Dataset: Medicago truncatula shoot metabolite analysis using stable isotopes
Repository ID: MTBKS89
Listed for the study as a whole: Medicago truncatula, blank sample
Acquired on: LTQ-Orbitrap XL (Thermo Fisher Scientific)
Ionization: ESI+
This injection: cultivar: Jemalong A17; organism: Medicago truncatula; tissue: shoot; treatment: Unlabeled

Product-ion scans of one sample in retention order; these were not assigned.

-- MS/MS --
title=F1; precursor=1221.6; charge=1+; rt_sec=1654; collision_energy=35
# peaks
408.5 (264)
448.8 (175)
584.3 (242)
655.0 (391)
661.3 (171)
662.8 (249)
666.0 (104)
758.2 (330)
766.2 (245)
767.1 (354)
776.1 (305)
778.3 (979)
779.0 (185)
803.7 (413)
816.4 (177)
853.4 (124)
858.1 (147)
865.4 (112)
867.2 (298)
878.0 (3003)
883.2 (225)
890.0 (1628)
898.5 (193)
958.0 (457)
967.6 (122)
978.1 (2603)
990.1 (5566)
1028.0 (234)
1069.9 (305)
1090.0 (10000)
1091.0 (108)
1161.2 (102)
1176.3 (294)
1203.3 (100)

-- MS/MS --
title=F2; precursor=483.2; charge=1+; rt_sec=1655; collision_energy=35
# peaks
145.0 (1027)
199.3 (329)
207.1 (288)
217.3 (312)
231.1 (5425)
233.3 (292)
235.2 (423)
249.0 (10000)
253.1 (250)
303.1 (3435)
319.0 (254)
320.9 (2263)
343.2 (378)
354.8 (630)
361.3 (268)
379.2 (669)
392.1 (799)
392.8 (3171)
400.7 (279)
401.4 (269)
405.4 (294)
419.1 (1229)
421.3 (352)
426.1 (296)
436.2 (292)
437.3 (1783)
438.2 (257)
439.3 (572)
446.3 (947)
447.2 (737)
451.7 (374)
463.3 (1360)
464.1 (3831)
465.2 (3828)
466.3 (424)
473.0 (405)

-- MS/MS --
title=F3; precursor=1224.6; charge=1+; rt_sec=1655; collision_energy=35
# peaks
457.3 (4338)
540.1 (1663)
543.9 (2673)
549.4 (1792)
572.8 (2971)
626.2 (3167)
648.8 (2201)
649.5 (1615)
671.4 (4587)
733.2 (4248)
745.1 (2620)
780.5 (5415)
794.6 (4331)
795.7 (7212)
798.9 (3186)
873.7 (9048)
879.3 (2307)
881.6 (2235)
898.8 (2045)
918.6 (2260)
919.2 (1653)
926.6 (4661)
937.7 (3345)
978.7 (4368)
980.2 (4358)
995.0 (2137)
1015.6 (1801)
1060.9 (6558)
1061.6 (6343)
1062.5 (1729)
1143.7 (1962)
1161.4 (1744)
1179.3 (2656)
1180.5 (2301)
1189.3 (1586)
1205.4 (10000)

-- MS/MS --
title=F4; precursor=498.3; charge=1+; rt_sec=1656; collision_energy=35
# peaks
215.2 (464)
230.9 (353)
232.4 (121)
248.8 (764)
291.0 (235)
317.0 (278)
322.6 (115)
325.2 (135)
335.0 (221)
341.1 (222)
352.8 (360)
357.5 (281)
359.2 (496)
373.4 (131)
376.8 (1006)
393.4 (179)
424.3 (155)
444.6 (279)
445.4 (989)
451.9 (123)
453.3 (501)
454.3 (421)
456.3 (129)
461.4 (150)
463.0 (10000)
465.7 (308)
466.4 (283)
479.6 (662)
480.7 (9531)
482.6 (153)
488.5 (125)

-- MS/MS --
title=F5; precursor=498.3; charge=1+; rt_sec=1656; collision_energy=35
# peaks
248.9 (2150)
325.2 (646)
331.2 (817)
335.1 (2474)
336.1 (620)
337.2 (704)
338.6 (619)
339.3 (753)
343.3 (583)
347.1 (711)
377.1 (1848)
395.4 (776)
396.1 (1329)
403.6 (673)
413.8 (598)
420.3 (667)
423.5 (920)
426.1 (615)
429.0 (781)
436.7 (811)
437.3 (774)
438.8 (764)
439.5 (654)
440.4 (594)
447.0 (1376)
453.1 (689)
455.2 (2593)
456.3 (900)
457.3 (700)
464.4 (2396)
465.2 (2271)
468.3 (1233)
481.4 (3481)
482.4 (10000)
483.3 (1221)
491.4 (1075)

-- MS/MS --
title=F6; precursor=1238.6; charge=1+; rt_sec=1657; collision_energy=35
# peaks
439.3 (1003)
456.9 (1210)
457.6 (2649)
553.0 (1520)
594.1 (1073)
602.9 (1768)
615.4 (1809)
619.3 (1331)
631.6 (3916)
649.2 (10000)
678.5 (2754)
739.2 (1732)
807.4 (1605)
811.1 (1348)
824.8 (6333)
831.3 (1168)
855.3 (1475)
863.8 (2876)
901.4 (3081)
904.3 (1571)
918.6 (1262)
923.2 (3169)
929.0 (1802)
1034.0 (1722)
1060.2 (1003)
1075.6 (4856)
1091.8 (1410)
1124.6 (1603)
1170.3 (2196)
1178.6 (2003)
1184.6 (4944)
1193.6 (3130)
1203.9 (2058)
1205.4 (3694)
1219.4 (2666)
1220.3 (4004)

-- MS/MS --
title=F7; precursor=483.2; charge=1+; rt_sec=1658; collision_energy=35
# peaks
145.0 (452)
191.1 (993)
199.2 (381)
217.3 (565)
231.1 (4282)
233.2 (390)
235.2 (651)
249.0 (10000)
289.3 (357)
303.1 (2285)
319.1 (586)
320.3 (531)
321.1 (2043)
335.3 (428)
378.6 (416)
379.3 (830)
392.8 (3357)
393.9 (440)
401.0 (471)
418.7 (842)
419.4 (957)
423.2 (402)
436.4 (446)
437.3 (1804)
439.4 (994)
445.1 (405)
446.1 (920)
447.2 (641)
450.3 (370)
451.6 (433)
463.3 (1593)
464.1 (4993)
465.2 (4814)
466.2 (1169)
473.3 (461)
475.1 (401)

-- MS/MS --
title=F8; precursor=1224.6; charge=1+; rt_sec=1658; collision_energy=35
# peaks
440.8 (2015)
547.5 (2646)
607.3 (1897)
687.3 (2771)
715.5 (2247)
728.9 (2001)
745.6 (2532)
778.0 (2412)
780.8 (1639)
826.3 (1821)
851.4 (3357)
885.4 (3352)
891.4 (1641)
922.0 (3894)
941.7 (1838)
943.6 (1896)
944.6 (1815)
954.1 (3672)
957.7 (4004)
959.4 (4263)
980.0 (4668)
991.8 (5054)
1015.8 (1290)
1028.7 (3176)
1032.2 (3948)
1050.6 (2494)
1056.4 (10000)
1062.5 (1304)
1092.1 (2539)
1122.4 (5708)
1148.1 (3726)
1180.5 (5234)
1191.7 (5503)
1205.5 (1820)
1206.4 (2949)
1207.6 (3306)

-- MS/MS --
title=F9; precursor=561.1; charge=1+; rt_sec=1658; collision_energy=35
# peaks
313.1 (10000)
517.3 (111)

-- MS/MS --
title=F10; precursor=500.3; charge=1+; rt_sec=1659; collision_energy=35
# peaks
199.1 (1215)
215.9 (1304)
217.1 (1248)
230.8 (1184)
234.3 (874)
248.5 (1254)
249.1 (2505)
324.4 (926)
335.1 (2250)
353.2 (1100)
359.1 (1023)
360.8 (1399)
376.9 (2759)
378.5 (1283)
395.3 (920)
396.5 (724)
408.7 (1400)
414.4 (942)
418.6 (717)
427.0 (928)
428.4 (922)
436.4 (762)
437.2 (1925)
447.0 (1724)
455.2 (1153)
456.4 (2432)
464.5 (4209)
465.4 (1597)
468.5 (3044)
480.9 (1815)
481.6 (1879)
482.3 (10000)
483.0 (5967)
484.3 (750)
485.5 (1201)
491.2 (2122)

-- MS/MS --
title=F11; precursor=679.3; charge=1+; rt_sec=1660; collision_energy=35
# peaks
315.4 (140)
333.3 (474)
351.2 (297)
508.2 (617)
522.3 (3357)
523.3 (503)
540.3 (3962)
541.4 (297)
554.3 (137)
555.3 (266)
556.2 (193)
597.2 (177)
615.3 (286)
629.3 (1234)
630.3 (147)
645.1 (212)
647.2 (10000)
648.3 (1370)
660.3 (184)
661.3 (890)
662.3 (113)

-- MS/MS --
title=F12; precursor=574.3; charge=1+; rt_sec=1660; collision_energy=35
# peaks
176.8 (608)
201.3 (382)
213.1 (1569)
217.0 (436)
223.2 (695)
231.0 (2266)
241.1 (520)
248.5 (1052)
249.2 (1750)
259.1 (264)
265.0 (267)
272.7 (524)
273.3 (526)
309.2 (641)
325.2 (225)
326.4 (524)
327.0 (1655)
344.5 (1771)
345.2 (6035)
350.8 (366)
362.9 (4995)
368.6 (806)
376.8 (289)
380.3 (2218)
381.0 (10000)
398.2 (583)
466.9 (241)
486.1 (1096)
500.8 (1017)
512.3 (243)
529.2 (623)
530.2 (1976)
542.2 (247)
555.2 (259)
556.4 (1932)
557.1 (1455)
